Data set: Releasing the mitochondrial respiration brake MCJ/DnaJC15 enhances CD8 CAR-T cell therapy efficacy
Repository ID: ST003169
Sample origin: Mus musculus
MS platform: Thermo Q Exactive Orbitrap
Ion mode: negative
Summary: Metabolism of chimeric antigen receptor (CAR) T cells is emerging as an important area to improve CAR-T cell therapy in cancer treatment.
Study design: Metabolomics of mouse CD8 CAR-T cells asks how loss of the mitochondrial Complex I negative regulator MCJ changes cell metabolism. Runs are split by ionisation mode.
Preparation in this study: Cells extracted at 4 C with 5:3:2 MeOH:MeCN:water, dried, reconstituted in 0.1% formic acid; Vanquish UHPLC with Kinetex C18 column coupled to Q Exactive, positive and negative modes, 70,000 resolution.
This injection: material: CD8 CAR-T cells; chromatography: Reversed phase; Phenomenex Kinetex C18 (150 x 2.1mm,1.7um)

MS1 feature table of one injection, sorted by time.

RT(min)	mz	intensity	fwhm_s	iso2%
0.77	208.009	8.6e4	2	-
0.77	362.892	7.3e4	1	-
0.77	510.905	5.7e5	2	-
0.77	203.082	5.7e5	4	-
0.77	344.942	5.3e5	2	-
0.77	242.934	5.0e5	3	-
0.77	386.910	4.7e5	2	-
0.77	616.890	4.5e5	2	-
0.77	280.968	4.4e5	3	-
0.77	266.952	4.3e5	3	-
0.77	196.944	4.2e5	3	-
0.77	644.885	3.7e5	2	-
0.77	492.937	3.6e5	3	-
0.77	488.906	3.4e5	2	-
0.77	552.916	2.9e5	2	-
0.77	338.929	2.7e5	3	-
0.77	372.909	2.5e5	3	-
0.77	566.895	2.1e5	2	-
0.77	672.879	2.1e5	1	-
0.77	474.884	1.9e5	2	-
0.77	368.942	1.7e5	2	-
0.77	232.962	1.6e5	3	-
0.77	386.887	1.6e5	3	-
0.77	330.921	1.5e5	2	-
0.77	332.893	1.5e5	2	-
0.77	570.864	1.5e5	2	-
0.77	488.942	1.4e5	1	-
0.77	93.021	1.3e5	5	-
0.77	183.971	1.3e5	3	-
0.77	598.922	1.2e5	2	-
0.77	142.951	1.1e5	2	-
0.78	394.919	6.2e5	3	-
0.78	428.927	6.1e5	2	-
0.78	170.946	5.8e5	3	-
0.78	295.080	4.7e5	3	-
0.78	372.937	4.3e5	2	-
0.78	400.932	4.0e5	3	-
0.78	200.933	3.6e5	3	-
0.78	189.994	3.6e5	3	-
0.78	302.913	3.0e5	3	-
0.78	442.942	2.8e5	2	-
0.78	414.947	2.2e5	2	-
0.78	474.862	1.9e5	2	-
0.78	390.924	1.7e5	3	-
0.78	475.860	1.6e5	2	-
0.78	594.890	1.5e5	1	-
0.78	308.920	1.4e5	3	-
0.78	330.908	1.4e5	3	-
0.78	240.961	1.2e5	3	-
0.78	294.983	1.2e5	2	-
0.78	354.962	1.1e5	2	-
0.78	331.896	3.6e5	3	-
0.78	91.004	3.4e5	7	-
0.78	207.931	2.0e5	1	-
0.78	202.930	1.2e5	3	-
0.78	299.912	1.0e5	2	-
0.78	167.973	1.0e5	1	-
0.79	190.975	6.0e5	2	-
0.79	75.009	5.5e5	3	-
0.79	303.984	4.9e5	1	-
0.79	191.955	4.7e5	1	-
0.79	262.977	4.5e5	1	-
0.79	271.917	4.0e5	2	-
0.79	260.981	4.0e5	1	-
0.79	278.988	3.2e5	1	-
0.79	88.004	3.2e5	6	-
0.79	394.051	2.8e5	1	-
0.79	147.921	2.2e5	5	-
0.79	359.890	1.8e5	1	-
0.79	243.922	1.6e5	4	-
0.79	129.019	7.8e4	2	-
0.79	244.913	4.4e5	1	-
0.79	302.008	3.9e5	1	-
0.79	191.014	3.8e5	1	-
0.79	288.940	3.1e5	2	-
0.79	188.014	3.0e5	1	-
0.79	332.960	2.5e5	1	-
0.79	260.036	2.4e5	1	-
0.79	242.025	2.3e5	1	-
0.79	420.066	2.3e5	1	-
0.79	276.031	2.1e5	1	-
0.79	202.978	2.1e5	1	-
0.79	232.986	2.0e5	2	-
0.79	226.981	1.8e5	1	-
0.79	312.901	1.4e5	1	-
0.79	285.932	1.4e5	4	-
0.79	248.036	1.4e5	1	-
0.79	99.009	1.3e5	2	-
0.79	155.874	1.2e5	1	-
0.79	258.929	1.1e5	1	-
0.79	188.999	8.4e4	1	-
0.79	132.030	8.3e4	2	-
0.79	114.020	6.5e4	20	-
0.79	340.968	4.1e5	1	-
0.79	149.937	3.0e5	5	-
0.79	267.971	1.8e5	1	-
0.79	234.917	1.8e5	1	-
0.79	338.067	1.6e5	1	-
0.79	198.950	1.5e5	1	-
0.79	382.940	1.5e5	1	-
0.79	304.061	1.3e5	1	-
0.79	252.922	1.2e5	1	-
0.79	116.035	8.3e4	2	-
0.80	243.968	5.5e5	1	-
0.80	606.074	4.1e5	2	-
0.80	171.947	3.3e5	2	-
0.80	328.059	2.7e5	2	-
0.80	196.023	2.0e5	1	-
0.80	157.012	1.5e5	2	-
0.80	174.041	1.5e5	2	-
0.80	115.004	1.4e5	2	-
0.80	191.947	1.3e5	2	-
0.80	305.571	1.1e5	2	-
0.80	258.878	1.0e5	1	-
0.80	73.030	9.1e4	2	-
0.80	250.942	9.1e4	1	-
0.80	558.064	8.7e4	1	-
0.80	137.004	8.5e4	2	-
0.80	131.035	7.4e4	1	-
0.80	361.996	6.8e4	1	-
0.80	164.935	5.8e4	1	-
0.80	604.070	5.2e4	1	-
0.80	404.044	6.0e5	1	-
0.80	164.948	2.7e5	1	-
0.80	226.978	2.5e5	1	-
0.80	208.974	2.5e5	1	-
0.80	611.145	2.2e5	2	-
0.80	154.895	2.2e5	2	-
0.80	165.837	2.0e5	1	-
0.80	198.885	1.7e5	2	-
0.80	247.985	1.7e5	1	-
0.80	155.893	1.5e5	2	-
0.80	98.964	1.4e5	1	-
0.80	97.959	1.4e5	1	-
0.80	251.845	1.3e5	1	-
0.80	196.923	1.2e5	1	-
0.80	663.106	1.1e5	2	-
0.80	565.048	1.0e5	2	-
0.80	242.911	9.4e4	1	-
0.80	221.025	9.2e4	1	-
0.80	99.926	8.6e4	2	-
0.80	186.847	8.6e4	1	-
0.80	173.046	8.4e4	3	-
0.80	180.912	7.3e4	2	-
0.80	241.857	5.4e4	1	-
0.81	116.929	5.0e5	8	-
0.81	199.883	2.2e5	2	-
0.81	212.911	2.2e5	1	-
0.81	212.901	1.9e5	2	-
0.81	213.899	1.9e5	2	-
0.81	196.885	1.9e5	1	-
0.81	238.891	1.5e5	1	-
0.81	273.827	1.1e5	1	-
0.81	250.847	1.1e5	1	-
0.81	134.895	9.4e4	2	-
0.81	272.829	9.2e4	1	-
0.81	117.929	8.3e4	5	-
0.81	156.891	7.8e4	2	-
0.81	267.871	7.7e4	2	-
0.81	200.881	6.9e4	2	-
0.81	240.934	6.7e4	1	-
0.81	154.919	6.3e4	1	-
0.81	186.930	2.1e5	2	-
0.81	254.917	7.7e4	1	-
0.81	144.923	7.2e4	6	-
0.81	214.896	6.6e4	2	-
0.81	266.873	5.7e4	2	-
0.82	163.840	3.9e5	2	-
0.82	100.934	1.5e5	7	-
0.82	167.834	1.2e5	2	-
0.82	190.859	9.9e4	1	-
0.82	159.939	6.7e4	5	-
0.82	160.842	6.2e4	5	-
0.82	261.914	6.1e4	5	-
0.82	137.036	1.1e5	1	-
0.82	274.932	6.3e4	6	-
0.83	662.102	3.8e5	3	-
0.83	161.937	9.5e4	16	-
0.83	289.946	8.9e4	14	-
0.83	275.930	8.6e4	6	-
0.83	540.054	7.6e4	3	-
0.83	208.940	1.3e5	14	-
0.83	259.022	1.0e5	9	-
0.83	165.005	1.9e5	2	-
0.83	166.013	6.0e4	1	-
0.84	382.075	1.6e5	2	-
0.84	116.949	1.1e5	14	-
0.84	207.942	3.7e5	16	-
0.84	206.944	2.8e5	13	-
0.84	162.934	1.2e5	13	-
0.84	102.957	9.1e4	6	-
0.84	162.955	8.7e4	13	-
0.85	163.953	3.6e5	15	-
0.85	174.970	6.9e4	8	-
0.86	141.017	6.1e5	3	-
0.86	202.987	3.7e5	13	-
0.86	288.948	7.6e4	12	-
0.86	162.839	5.0e4	6	-
0.86	204.944	6.4e4	8	-
0.87	187.010	1.6e5	5	-
